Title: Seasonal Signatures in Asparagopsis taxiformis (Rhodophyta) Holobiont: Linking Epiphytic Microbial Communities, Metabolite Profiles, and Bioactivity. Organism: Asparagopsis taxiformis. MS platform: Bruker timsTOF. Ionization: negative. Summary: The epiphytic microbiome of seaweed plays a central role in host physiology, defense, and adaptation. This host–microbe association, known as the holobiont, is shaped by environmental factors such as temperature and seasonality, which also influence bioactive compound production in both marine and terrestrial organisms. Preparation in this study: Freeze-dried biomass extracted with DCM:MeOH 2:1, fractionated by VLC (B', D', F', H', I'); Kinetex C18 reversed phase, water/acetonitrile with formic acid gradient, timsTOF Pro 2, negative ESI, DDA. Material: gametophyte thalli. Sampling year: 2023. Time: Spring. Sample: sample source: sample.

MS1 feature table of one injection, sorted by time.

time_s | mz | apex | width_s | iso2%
25 | 296.688 | 5.1e3 | 16 | -
26 | 141.017 | 5.1e5 | 7 | -
26 | 127.002 | 2.7e4 | 7 | -
26 | 177.870 | 2.4e4 | 9 | -
26 | 274.823 | 1.8e4 | 7 | -
26 | 276.821 | 1.8e4 | 7 | -
26 | 279.778 | 1.8e4 | 9 | -
26 | 281.776 | 1.7e4 | 9 | -
26 | 179.868 | 1.2e4 | 9 | -
26 | 175.872 | 1.2e4 | 9 | -
26 | 378.729 | 5.4e3 | 7 | -
28 | 182.825 | 9.1e5 | 9 | -
28 | 180.827 | 4.7e5 | 9 | -
28 | 184.823 | 4.3e5 | 9 | -
28 | 163.897 | 3.9e5 | 5 | -
28 | 165.895 | 3.8e5 | 5 | -
28 | 146.966 | 1.5e5 | 5 | -
28 | 162.920 | 1.4e5 | 7 | -
28 | 160.922 | 1.3e5 | 9 | -
28 | 284.734 | 1.1e5 | 7 | -
28 | 286.732 | 1.0e5 | 7 | -
28 | 388.640 | 8.6e4 | 5 | -
28 | 267.803 | 4.9e4 | 5 | -
28 | 494.544 | 4.8e4 | 5 | -
28 | 282.736 | 3.8e4 | 7 | -
28 | 305.024 | 3.5e4 | 5 | -
28 | 288.730 | 3.4e4 | 7 | -
28 | 160.843 | 2.8e4 | 10 | -
28 | 265.806 | 2.6e4 | 5 | -
28 | 143.992 | 2.5e4 | 5 | -
28 | 371.710 | 2.3e4 | 5 | -
28 | 138.875 | 2.3e4 | 7 | -
28 | 269.802 | 2.3e4 | 5 | -
28 | 242.926 | 1.9e4 | 5 | -
28 | 244.924 | 1.9e4 | 5 | -
28 | 136.878 | 1.8e4 | 7 | -
28 | 324.929 | 1.7e4 | 5 | -
28 | 387.027 | 1.6e4 | 5 | -
28 | 384.644 | 1.6e4 | 5 | -
28 | 158.845 | 1.4e4 | 10 | -
28 | 134.925 | 1.0e4 | 7 | -
28 | 132.927 | 9.7e3 | 7 | -
28 | 206.911 | 8.2e3 | 7 | -
28 | 148.905 | 7.7e3 | 9 | -
28 | 199.993 | 6.9e3 | 5 | -
28 | 113.023 | 6.6e3 | 7 | -
28 | 201.991 | 6.3e3 | 5 | -
30 | 318.742 | 2.2e5 | 5 | -
30 | 320.740 | 2.2e5 | 5 | -
30 | 228.814 | 1.7e5 | 11 | -
30 | 211.883 | 1.3e5 | 7 | -
30 | 366.728 | 1.1e5 | 5 | -
30 | 322.738 | 8.1e4 | 5 | -
30 | 316.744 | 7.3e4 | 5 | -
30 | 364.730 | 5.9e4 | 5 | -
30 | 301.811 | 5.1e4 | 5 | -
30 | 274.792 | 2.8e4 | 5 | -
30 | 303.810 | 2.7e4 | 5 | -
30 | 298.837 | 2.5e4 | 7 | -
30 | 274.752 | 2.4e4 | 5 | -
30 | 276.750 | 2.0e4 | 5 | -
30 | 110.976 | 1.9e4 | 7 | -
30 | 422.648 | 1.5e4 | 7 | -
30 | 254.847 | 1.5e4 | 7 | -
30 | 296.839 | 1.4e4 | 7 | -
30 | 424.646 | 1.2e4 | 5 | -
30 | 204.913 | 8.0e3 | 11 | -
30 | 146.907 | 7.4e3 | 11 | -
30 | 256.845 | 6.9e3 | 7 | -
30 | 322.990 | 6.7e3 | 5 | -
30 | 222.818 | 6.5e3 | 7 | -
30 | 176.901 | 5.7e3 | 7 | -
30 | 174.903 | 4.6e3 | 7 | -
30 | 224.816 | 3.1e3 | 7 | -
32 | 172.843 | 8.5e6 | 7 | 49
32 | 170.845 | 4.2e6 | 7 | -
32 | 126.905 | 3.0e6 | 7 | -
32 | 218.832 | 2.7e6 | 7 | 56
32 | 216.833 | 2.3e6 | 7 | -
32 | 214.835 | 1.1e6 | 7 | -
32 | 262.822 | 4.5e5 | 7 | -
32 | 264.820 | 4.4e5 | 7 | -
32 | 128.894 | 3.7e5 | 7 | -
32 | 276.800 | 1.9e5 | 28 | -
32 | 230.812 | 1.6e5 | 11 | -
32 | 266.818 | 9.3e4 | 7 | -
32 | 130.891 | 9.0e4 | 7 | -
32 | 310.808 | 2.8e4 | 7 | -
32 | 120.910 | 1.7e4 | 11 | -
32 | 300.835 | 1.7e4 | 7 | -
32 | 118.912 | 1.5e4 | 12 | -
32 | 121.030 | 1.4e4 | 7 | -
32 | 208.909 | 1.4e4 | 7 | -
32 | 332.721 | 1.3e4 | 9 | -
32 | 344.746 | 1.2e4 | 7 | -
32 | 247.980 | 1.2e4 | 7 | -
32 | 296.760 | 1.2e4 | 7 | -
32 | 298.758 | 1.1e4 | 7 | -
32 | 420.650 | 1.1e4 | 7 | -
32 | 174.881 | 1.1e4 | 7 | -
